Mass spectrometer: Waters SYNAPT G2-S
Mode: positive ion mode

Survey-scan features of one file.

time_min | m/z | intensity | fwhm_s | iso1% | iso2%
0.40 | 453.1916 | 5.7e3 | 8 | - | -
0.40 | 550.9165 | 5.7e3 | 4 | - | -
0.40 | 81.0702 | 5.7e3 | 8 | - | -
0.40 | 815.5091 | 5.3e3 | 8 | - | -
0.40 | 107.0494 | 5.1e3 | 9 | - | -
0.40 | 766.5373 | 5.1e3 | 5 | - | -
0.40 | 374.2591 | 5.1e3 | 5 | - | -
0.40 | 355.2861 | 5.0e3 | 10 | - | -
0.40 | 71.0857 | 5.0e3 | 8 | - | -
0.40 | 458.4195 | 4.9e3 | 8 | - | -
0.40 | 83.0859 | 4.9e3 | 9 | - | -
0.40 | 427.3037 | 4.9e3 | 9 | - | -
0.40 | 467.2332 | 4.8e3 | 8 | - | -
0.40 | 425.2216 | 4.8e3 | 9 | - | -
0.40 | 581.2421 | 4.8e3 | 8 | - | -
0.40 | 523.3795 | 4.7e3 | 9 | - | -
0.40 | 472.2480 | 4.7e3 | 8 | - | -
0.40 | 399.2574 | 4.7e3 | 9 | - | -
0.40 | 581.4128 | 4.7e3 | 5 | 68 | -
0.40 | 413.7362 | 4.6e3 | 4 | - | -
0.40 | 392.3039 | 4.6e3 | 9 | - | -
0.40 | 304.2845 | 4.6e3 | 8 | - | -
0.40 | 367.2455 | 4.5e3 | 8 | - | -
0.40 | 667.5442 | 4.5e3 | 9 | - | -
0.40 | 371.7616 | 4.5e3 | 5 | - | -
0.40 | 371.2623 | 4.5e3 | 5 | - | -
0.40 | 321.3149 | 4.5e3 | 9 | - | -
0.40 | 579.4444 | 4.5e3 | 4 | 73 | -
0.40 | 457.2062 | 4.3e3 | 8 | - | -
0.40 | 111.1171 | 4.3e3 | 8 | - | -
0.40 | 139.9881 | 4.2e3 | 9 | - | -
0.40 | 395.3121 | 4.0e3 | 10 | - | -
0.40 | 399.2956 | 4.0e3 | 7 | - | -
0.40 | 337.1821 | 4.0e3 | 7 | - | -
0.40 | 419.2513 | 4.0e3 | 13 | - | -
0.40 | 405.2490 | 3.9e3 | 9 | - | -
0.40 | 549.2040 | 3.9e3 | 8 | - | -
0.40 | 321.1303 | 3.9e3 | 8 | - | -
0.40 | 292.9848 | 3.8e3 | 8 | - | -
0.40 | 738.5082 | 3.8e3 | 4 | - | -
0.40 | 511.2050 | 3.8e3 | 8 | - | -
0.40 | 459.2025 | 3.7e3 | 5 | - | -
0.40 | 755.5687 | 3.7e3 | 8 | - | -
0.40 | 85.1015 | 3.6e3 | 9 | - | -
0.40 | 151.1484 | 3.6e3 | 9 | - | -
0.40 | 292.2008 | 3.6e3 | 8 | - | -
0.40 | 151.0632 | 3.6e3 | 4 | - | -
0.40 | 311.1664 | 3.6e3 | 4 | - | -
0.40 | 425.3236 | 3.6e3 | 9 | - | -
0.40 | 550.4160 | 3.6e3 | 4 | - | -
0.40 | 727.5386 | 3.5e3 | 7 | - | -
0.40 | 298.0501 | 3.5e3 | 6 | - | -
0.40 | 473.1924 | 3.5e3 | 10 | - | -
0.40 | 769.5470 | 3.4e3 | 5 | - | -
0.40 | 452.2647 | 3.4e3 | 5 | - | -
0.40 | 503.2856 | 3.3e3 | 6 | - | -
0.40 | 567.3974 | 3.3e3 | 4 | - | -
0.40 | 345.2038 | 3.2e3 | 8 | - | -
0.40 | 448.2150 | 3.1e3 | 6 | - | -
0.40 | 426.2994 | 3.0e3 | 8 | - | -
0.40 | 489.2097 | 3.0e3 | 6 | - | -
0.40 | 316.3212 | 3.0e3 | 9 | - | -
0.40 | 116.9723 | 3.0e3 | 9 | - | -
0.40 | 375.0582 | 2.9e3 | 6 | - | -
0.40 | 466.2519 | 2.9e3 | 12 | - | -
0.40 | 463.3018 | 2.8e3 | 5 | - | -
0.40 | 331.2204 | 2.8e3 | 9 | - | -
0.40 | 334.3079 | 2.8e3 | 7 | - | -
0.40 | 221.2264 | 2.8e3 | 9 | - | -
0.40 | 361.2354 | 2.7e3 | 5 | - | -
0.40 | 491.3737 | 2.5e3 | 9 | - | -
0.41 | 369.3360 | 5.0e4 | 9 | 24 | -
0.41 | 553.3894 | 3.7e4 | 9 | 35 | 9
0.41 | 285.2786 | 1.9e4 | 10 | 24 | -
0.41 | 464.3236 | 1.9e4 | 6 | 55 | -
0.41 | 531.4067 | 1.9e4 | 9 | 33 | -
0.41 | 403.2796 | 1.3e4 | 13 | 27 | -
0.41 | 370.2998 | 1.2e4 | 9 | 62 | -
0.41 | 395.3667 | 1.0e4 | 12 | 34 | -
0.41 | 109.1015 | 9.4e3 | 9 | - | -
0.41 | 453.2532 | 8.5e3 | 10 | - | -
0.41 | 97.1014 | 7.9e3 | 8 | - | -
0.41 | 535.4379 | 7.6e3 | 7 | 76 | -
0.41 | 450.3076 | 6.9e3 | 7 | 59 | -
0.41 | 605.3081 | 6.6e3 | 9 | - | -
0.41 | 483.3433 | 6.1e3 | 9 | - | -
0.41 | 137.1327 | 6.0e3 | 9 | - | -
0.41 | 337.2924 | 5.7e3 | 9 | - | -
0.41 | 469.3274 | 5.3e3 | 9 | - | -
0.41 | 355.3205 | 5.0e3 | 9 | - | -
0.41 | 615.3366 | 4.8e3 | 12 | - | -
0.41 | 393.2594 | 4.7e3 | 14 | - | -
0.41 | 471.1364 | 4.7e3 | 9 | - | -
0.41 | 521.4215 | 4.7e3 | 9 | - | -
0.41 | 542.3718 | 4.6e3 | 5 | - | -
0.41 | 295.1929 | 4.4e3 | 13 | - | -
0.41 | 203.1065 | 4.3e3 | 8 | - | -
0.41 | 639.5125 | 4.0e3 | 8 | - | -
0.41 | 406.2365 | 3.7e3 | 6 | - | -
0.41 | 332.2905 | 3.6e3 | 8 | - | -
0.41 | 607.3068 | 3.6e3 | 9 | - | -
0.41 | 504.2742 | 3.6e3 | 9 | - | -
0.41 | 365.1367 | 3.4e3 | 10 | - | -
0.41 | 424.3002 | 3.1e3 | 9 | - | -
0.41 | 727.2735 | 3.0e3 | 7 | - | -
0.41 | 435.3062 | 2.9e3 | 12 | - | -
0.41 | 430.3871 | 2.9e3 | 8 | - | -
0.41 | 380.2858 | 2.8e3 | 9 | - | -
0.41 | 329.2434 | 2.8e3 | 13 | - | -
0.41 | 497.2710 | 2.7e3 | 10 | - | -
0.41 | 300.9917 | 2.6e3 | 6 | - | -
0.41 | 377.2645 | 2.6e3 | 7 | - | -
0.41 | 455.3124 | 2.3e3 | 10 | - | -
0.43 | 685.4344 | 6.1e4 | 9 | 44 | 13
0.43 | 397.3817 | 3.1e4 | 13 | 31 | -
0.43 | 663.4524 | 2.9e4 | 9 | 46 | 15
0.43 | 427.2916 | 1.0e4 | 10 | 30 | -
0.43 | 955.5741 | 8.5e3 | 11 | 63 | -
0.43 | 607.3899 | 5.3e3 | 9 | - | -
0.43 | 703.4530 | 4.4e3 | 9 | - | -
0.43 | 633.5048 | 4.4e3 | 17 | - | -
0.43 | 511.2546 | 3.6e3 | 10 | - | -
0.43 | 563.4636 | 3.3e3 | 19 | - | -
0.43 | 569.3847 | 3.0e3 | 14 | - | -
0.43 | 367.1517 | 3.0e3 | 8 | - | -
0.45 | 456.3371 | 1.0e4 | 9 | 41 | -
0.45 | 329.2143 | 7.4e3 | 15 | - | -
0.45 | 635.5215 | 3.5e3 | 5 | - | -
0.45 | 442.3211 | 3.4e3 | 5 | - | -
0.45 | 401.1443 | 2.8e3 | 11 | - | -
0.45 | 538.3473 | 2.3e3 | 10 | - | -
0.47 | 515.4119 | 1.3e5 | 14 | 32 | 11
0.47 | 591.4947 | 3.6e4 | 30 | 40 | 13
0.47 | 551.5022 | 2.4e4 | 24 | 38 | 8
0.47 | 569.3649 | 8.1e3 | 18 | 25 | -
0.47 | 939.5934 | 6.4e3 | 12 | 58 | -
0.47 | 143.0162 | 2.6e3 | 10 | - | -
0.47 | 615.4945 | 2.5e3 | 14 | - | -
0.47 | 497.4026 | 2.2e3 | 4 | - | -
0.47 | 501.2262 | 2.1e3 | 7 | - | -
0.48 | 537.3939 | 1.4e6 | 14 | 31 | 9
0.48 | 701.4077 | 4.9e3 | 14 | 47 | -
0.48 | 639.4978 | 3.3e3 | 20 | - | -
0.48 | 617.5106 | 2.2e3 | 10 | - | -
0.48 | 634.5088 | 1.9e3 | 6 | - | -
0.52 | 661.5360 | 4.4e3 | 27 | - | -
0.54 | 553.3685 | 1.0e5 | 16 | 33 | 16
0.54 | 663.5532 | 3.9e3 | 12 | 43 | -
0.54 | 595.3529 | 2.3e3 | 13 | 38 | -
0.54 | 641.5095 | 2.2e3 | 20 | 43 | -
0.54 | 575.5015 | 1.1e3 | 7 | - | -
0.54 | 577.3877 | 8.9e2 | 11 | - | -
0.55 | 385.1742 | 5.2e3 | 21 | - | -
0.55 | 693.5621 | 4.0e3 | 23 | 40 | -
0.55 | 599.3638 | 3.2e3 | 14 | 39 | -
0.55 | 538.3089 | 1.2e3 | 11 | - | -
0.55 | 538.2359 | 1.0e3 | 5 | - | -
0.55 | 538.5475 | 9.6e2 | 6 | - | -
0.55 | 577.4794 | 6.3e2 | 34 | - | -
0.57 | 581.5399 | 4.1e3 | 52 | - | -
0.57 | 643.5248 | 3.1e3 | 24 | 37 | 25
0.57 | 703.4117 | 7.0e2 | 6 | - | -
0.59 | 607.4684 | 4.0e3 | 39 | - | -
0.59 | 318.2494 | 3.4e3 | 34 | - | -
0.59 | 603.5333 | 1.4e3 | 19 | - | -
0.59 | 675.2631 | 1.2e3 | 11 | - | -
0.59 | 1159.6881 | 1.2e3 | 11 | - | -
0.59 | 681.4984 | 1.1e3 | 15 | - | -
0.59 | 387.1720 | 5.8e2 | 12 | - | -
0.59 | 653.4652 | 5.6e2 | 6 | - | -
0.60 | 640.5084 | 6.8e2 | 8 | - | -
0.60 | 853.4672 | 6.4e2 | 9 | - | -
0.60 | 115.9646 | 5.7e2 | 15 | - | -
0.62 | 579.5334 | 4.4e4 | 52 | 39 | -
0.62 | 606.5131 | 1.2e3 | 14 | - | -
0.62 | 709.5288 | 1.2e3 | 27 | - | -
0.62 | 250.1597 | 9.6e2 | 21 | - | -
0.62 | 678.4858 | 8.1e2 | 20 | - | -
0.62 | 649.4484 | 6.6e2 | 27 | - | -
0.62 | 519.1426 | 6.5e2 | 20 | - | -
0.64 | 621.5331 | 8.8e3 | 51 | 18 | -
0.64 | 664.4586 | 1.9e3 | 8 | - | -
0.64 | 608.4720 | 1.5e3 | 34 | - | -
0.64 | 621.4873 | 1.4e3 | 65 | - | -
0.64 | 705.5136 | 1.2e3 | 29 | - | -
0.64 | 430.2248 | 1.1e3 | 31 | - | -
0.64 | 634.5449 | 1.1e3 | 29 | - | -
0.64 | 582.5425 | 7.6e2 | 20 | - | -
0.64 | 1160.6920 | 7.2e2 | 22 | - | -
0.64 | 731.4138 | 7.0e2 | 31 | - | -
0.64 | 411.3969 | 6.0e2 | 8 | - | -
0.64 | 191.1433 | 4.6e2 | 8 | - | -
0.67 | 722.5967 | 1.4e3 | 31 | - | -
0.67 | 295.1886 | 1.0e3 | 9 | - | -
0.67 | 606.3257 | 6.2e2 | 13 | - | -
0.67 | 97.9691 | 6.2e2 | 40 | - | -
0.67 | 138.9640 | 5.7e2 | 45 | - | -
0.69 | 318.7511 | 1.5e3 | 32 | - | -
0.69 | 941.7040 | 6.1e2 | 26 | - | -
0.71 | 619.5257 | 8.4e4 | 45 | 39 | -
0.71 | 593.5491 | 1.2e3 | 31 | 35 | -
0.71 | 518.4114 | 9.7e2 | 8 | - | -
0.71 | 420.8841 | 5.2e2 | 12 | - | -
0.72 | 1199.7700 | 5.2e3 | 59 | - | -
0.72 | 721.5928 | 2.3e3 | 40 | - | -
0.72 | 332.2649 | 2.1e3 | 60 | - | -
0.72 | 526.2822 | 6.9e2 | 7 | - | -
0.72 | 406.2179 | 6.9e2 | 16 | - | -
0.72 | 239.1622 | 5.5e2 | 9 | - | -
0.72 | 737.5689 | 4.7e2 | 14 | - | -
0.74 | 636.5027 | 6.1e3 | 49 | - | -
0.74 | 517.4217 | 1.2e3 | 10 | - | -
0.74 | 766.4197 | 6.9e2 | 74 | - | -
0.74 | 854.4730 | 4.6e2 | 14 | - | -
0.76 | 681.4908 | 9.5e2 | 11 | - | -
0.76 | 639.4108 | 6.0e2 | 9 | - | -
0.76 | 98.9612 | 4.4e2 | 10 | - | -
0.78 | 639.5115 | 8.6e2 | 11 | - | -
0.78 | 307.0969 | 8.4e2 | 30 | - | -
0.78 | 881.4828 | 7.4e2 | 22 | - | -
0.79 | 722.3940 | 9.0e2 | 51 | - | -
0.79 | 610.1823 | 5.4e2 | 21 | - | -
0.79 | 787.5881 | 5.3e2 | 8 | - | -
0.79 | 195.1214 | 4.6e2 | 7 | - | -
0.79 | 710.5379 | 3.6e2 | 9 | - | -
0.83 | 637.5019 | 2.3e3 | 32 | - | -
0.83 | 705.5254 | 8.5e2 | 19 | - | -
0.83 | 337.1047 | 6.3e2 | 11 | - | -
0.83 | 721.3788 | 5.8e2 | 19 | - | -
0.83 | 475.2475 | 4.2e2 | 7 | - | -
0.83 | 628.3406 | 3.4e2 | 10 | - | -
0.85 | 633.3390 | 8.0e2 | 49 | - | -
0.86 | 633.5412 | 2.1e3 | 47 | - | -
0.86 | 649.5159 | 7.3e2 | 29 | - | -
0.86 | 469.3259 | 5.2e2 | 11 | - | -
0.86 | 401.2843 | 4.3e2 | 9 | - | -
0.86 | 275.1616 | 4.1e2 | 9 | - | -
0.88 | 332.7660 | 9.0e2 | 36 | - | -
0.88 | 705.5030 | 6.9e2 | 11 | - | -
0.88 | 504.2697 | 6.2e2 | 19 | - | -
0.88 | 390.9219 | 6.2e2 | 24 | - | -
0.88 | 589.4775 | 6.0e2 | 9 | - | -
0.88 | 584.8163 | 5.8e2 | 25 | - | -
0.88 | 362.1906 | 5.2e2 | 22 | - | -
0.88 | 455.3121 | 5.0e2 | 7 | - | -
0.88 | 251.1230 | 4.0e2 | 7 | - | -
0.88 | 537.8137 | 3.7e2 | 13 | - | -
0.88 | 140.9516 | 3.0e2 | 9 | - | -
0.90 | 721.3895 | 1.5e3 | 70 | - | -
0.90 | 177.0909 | 6.0e2 | 26 | - | -
0.90 | 493.3506 | 5.5e2 | 5 | - | -
0.90 | 383.1281 | 4.0e2 | 7 | - | -
0.90 | 414.8676 | 3.2e2 | 10 | - | -
0.91 | 121.0647 | 5.2e2 | 11 | - | -
0.91 | 302.1437 | 5.1e2 | 26 | - | -
0.91 | 310.2349 | 4.7e2 | 43 | - | -
0.91 | 603.4953 | 4.0e2 | 9 | - | -
0.93 | 250.1776 | 6.4e2 | 23 | - | -
0.93 | 281.1719 | 3.8e2 | 12 | - | -
0.93 | 233.0639 | 3.5e2 | 10 | - | -
0.95 | 661.5305 | 1.4e3 | 10 | - | -
0.95 | 482.2554 | 9.7e2 | 23 | - | -
0.95 | 341.2714 | 8.8e2 | 12 | - | -
0.95 | 525.2861 | 7.1e2 | 61 | - | -
0.95 | 678.4851 | 5.5e2 | 20 | - | -
0.95 | 537.3521 | 5.3e2 | 7 | - | -
0.95 | 224.1277 | 4.6e2 | 13 | - | -
0.95 | 95.0857 | 4.6e2 | 12 | - | -
0.98 | 288.2526 | 5.4e2 | 33 | - | -
0.98 | 609.4728 | 5.1e2 | 8 | - | -
0.98 | 136.0356 | 4.3e2 | 7 | - | -
1.00 | 230.1451 | 1.0e3 | 12 | - | -
1.00 | 397.2713 | 8.0e2 | 29 | - | -
1.00 | 259.1288 | 6.4e2 | 23 | - | -
1.00 | 727.4604 | 6.3e2 | 21 | - | -
1.00 | 384.2047 | 5.5e2 | 22 | - | -
1.00 | 454.1698 | 5.1e2 | 9 | - | -
1.00 | 575.5026 | 4.3e2 | 9 | - | -
1.02 | 622.4904 | 7.7e2 | 39 | - | -
1.02 | 450.2415 | 5.7e2 | 15 | - | -
1.02 | 128.0816 | 4.0e2 | 9 | - | -
1.02 | 137.0829 | 4.0e2 | 8 | - | -
1.02 | 172.0946 | 3.8e2 | 10 | - | -
1.03 | 676.5921 | 7.9e2 | 32 | - | -
1.03 | 881.4899 | 5.3e2 | 10 | - | -
1.03 | 745.5933 | 4.6e2 | 14 | - | -
1.03 | 661.5711 | 3.3e2 | 9 | - | -
1.05 | 595.1735 | 5.7e2 | 7 | - | -
1.05 | 797.6261 | 5.2e2 | 13 | - | -
1.05 | 265.1322 | 4.8e2 | 22 | - | -
1.05 | 283.2244 | 4.2e2 | 12 | - | -
1.05 | 192.1014 | 3.8e2 | 17 | - | -
1.05 | 339.2511 | 3.8e2 | 15 | - | -
1.05 | 90.9483 | 3.6e2 | 15 | - | -
1.07 | 503.1503 | 5.9e2 | 9 | - | -
1.07 | 619.4396 | 5.5e2 | 7 | - | -
1.07 | 191.1430 | 5.4e2 | 21 | - | -
1.07 | 386.1666 | 5.0e2 | 11 | - | -
1.07 | 280.8908 | 4.9e2 | 11 | - | -
1.07 | 813.6119 | 4.8e2 | 22 | - | -
1.07 | 213.1102 | 4.5e2 | 28 | - | -
1.07 | 224.9555 | 3.8e2 | 15 | - | -
1.09 | 460.2409 | 7.1e2 | 23 | - | -
1.09 | 192.9401 | 6.6e2 | 34 | - | -
1.09 | 526.2838 | 6.0e2 | 11 | - | -
1.09 | 159.9693 | 4.8e2 | 25 | - | -
1.09 | 150.0149 | 4.2e2 | 29 | - | -
1.09 | 304.8964 | 3.8e2 | 6 | - | -
1.09 | 216.1003 | 3.7e2 | 8 | - | -
1.10 | 98.9845 | 4.5e2 | 43 | - | -
1.10 | 369.3516 | 4.4e2 | 13 | - | -
1.10 | 636.5924 | 4.3e2 | 11 | - | -
1.10 | 566.5208 | 4.0e2 | 11 | - | -
1.10 | 969.5341 | 3.2e2 | 9 | - | -
1.14 | 925.5071 | 7.2e2 | 27 | - | -
1.14 | 691.5633 | 5.9e2 | 45 | - | -
1.14 | 242.9246 | 5.3e2 | 19 | - | -
1.14 | 140.9520 | 4.6e2 | 26 | - | -
1.14 | 256.2634 | 4.6e2 | 7 | - | -
1.14 | 140.9605 | 3.6e2 | 8 | - | -
1.16 | 678.3677 | 6.8e2 | 17 | - | -
1.16 | 584.3155 | 5.7e2 | 31 | - | -
1.16 | 247.2415 | 5.0e2 | 26 | - | -
1.16 | 541.2894 | 5.0e2 | 33 | - | -
1.16 | 411.3981 | 4.7e2 | 22 | - | -
1.16 | 519.1406 | 4.4e2 | 21 | - | -
1.17 | 339.3446 | 5.0e2 | 10 | - | -
1.17 | 493.3497 | 4.6e2 | 15 | - | -
1.17 | 109.0764 | 4.4e2 | 25 | - | -
1.17 | 706.5189 | 3.4e2 | 15 | - | -
1.19 | 551.6298 | 5.0e2 | 67 | - | -
1.19 | 338.2377 | 4.8e2 | 24 | - | -
1.19 | 610.1822 | 3.3e2 | 8 | - | -
1.21 | 701.4077 | 6.8e2 | 13 | - | -
1.21 | 416.2158 | 6.5e2 | 27 | - | -
1.21 | 610.5746 | 4.8e2 | 33 | - | -
1.21 | 430.9146 | 4.3e2 | 19 | - | -
1.21 | 577.4786 | 4.0e2 | 25 | - | -
1.21 | 258.9574 | 3.7e2 | 8 | - | -
1.22 | 666.5334 | 6.2e2 | 47 | - | -
1.22 | 575.4112 | 4.9e2 | 29 | - | -
1.22 | 224.1283 | 4.6e2 | 5 | - | -
1.22 | 290.0750 | 4.3e2 | 8 | - | -
1.22 | 109.1013 | 4.2e2 | 18 | - | -
1.22 | 122.9648 | 4.1e2 | 19 | - | -
1.22 | 679.4803 | 4.0e2 | 16 | - | -
1.22 | 897.4931 | 3.7e2 | 10 | - | -
1.24 | 257.1364 | 5.1e2 | 10 | - | -
1.24 | 281.1720 | 5.0e2 | 8 | - | -
1.24 | 315.1561 | 4.9e2 | 50 | - | -
1.24 | 360.2447 | 4.7e2 | 9 | - | -
1.24 | 305.2085 | 4.7e2 | 8 | - | -
1.24 | 327.2894 | 4.1e2 | 13 | - | -
1.24 | 582.5434 | 4.1e2 | 14 | - | -
1.24 | 163.0983 | 3.3e2 | 7 | - | -
1.24 | 114.1025 | 2.8e2 | 14 | - | -
1.26 | 231.0664 | 5.6e2 | 40 | - | -
1.26 | 352.8959 | 4.9e2 | 16 | - | -
1.26 | 587.5379 | 4.8e2 | 11 | - | -
1.26 | 609.4713 | 4.3e2 | 7 | - | -
1.26 | 501.3763 | 3.7e2 | 9 | - | -
1.26 | 210.9510 | 3.2e2 | 10 | - | -
1.29 | 182.9614 | 7.2e2 | 59 | - | -
1.29 | 178.1324 | 7.1e2 | 36 | - | -
1.29 | 115.9640 | 4.3e2 | 15 | - | -
1.29 | 284.2949 | 4.2e2 | 11 | - | -
1.29 | 189.0035 | 4.1e2 | 20 | - | -
1.29 | 141.9833 | 3.9e2 | 20 | - | -
1.31 | 710.5297 | 4.2e2 | 11 | - | -
1.31 | 325.2713 | 3.9e2 | 16 | - | -
1.33 | 589.4269 | 6.5e2 | 53 | - | -
1.33 | 619.4366 | 4.4e2 | 9 | - | -
1.33 | 180.1106 | 4.4e2 | 22 | - | -
1.33 | 125.1076 | 3.9e2 | 24 | - | -
1.33 | 453.3499 | 3.6e2 | 16 | - | -
1.34 | 251.1623 | 5.4e2 | 31 | - | -
1.34 | 304.8952 | 3.9e2 | 13 | - | -
1.34 | 559.4180 | 3.2e2 | 10 | - | -
1.36 | 439.1486 | 5.1e2 | 14 | - | -
1.36 | 610.5757 | 4.4e2 | 6 | - | -
1.36 | 130.9668 | 3.7e2 | 14 | - | -
1.36 | 282.2214 | 3.7e2 | 28 | - | -
1.38 | 709.5282 | 7.0e2 | 45 | - | -
1.38 | 237.2209 | 4.8e2 | 24 | - | -
1.38 | 475.2530 | 4.0e2 | 23 | - | -
1.40 | 678.3677 | 5.7e2 | 24 | - | -
1.40 | 589.4795 | 5.6e2 | 23 | - | -
1.40 | 186.1850 | 4.8e2 | 22 | - | -
1.40 | 146.9980 | 4.6e2 | 25 | - | -
1.40 | 124.0154 | 4.4e2 | 14 | - | -
1.40 | 727.4576 | 4.3e2 | 25 | - | -
1.41 | 701.4084 | 5.7e2 | 7 | - | -
1.41 | 125.9864 | 5.6e2 | 44 | - | -
1.41 | 584.3152 | 5.1e2 | 31 | - | -
1.41 | 192.0382 | 4.8e2 | 7 | - | -
1.41 | 367.2807 | 4.5e2 | 13 | - | -
1.41 | 90.9475 | 4.1e2 | 10 | - | -
1.41 | 504.2675 | 4.0e2 | 10 | - | -
1.41 | 399.1210 | 3.6e2 | 18 | - | -
1.41 | 176.0129 | 3.4e2 | 10 | - | -
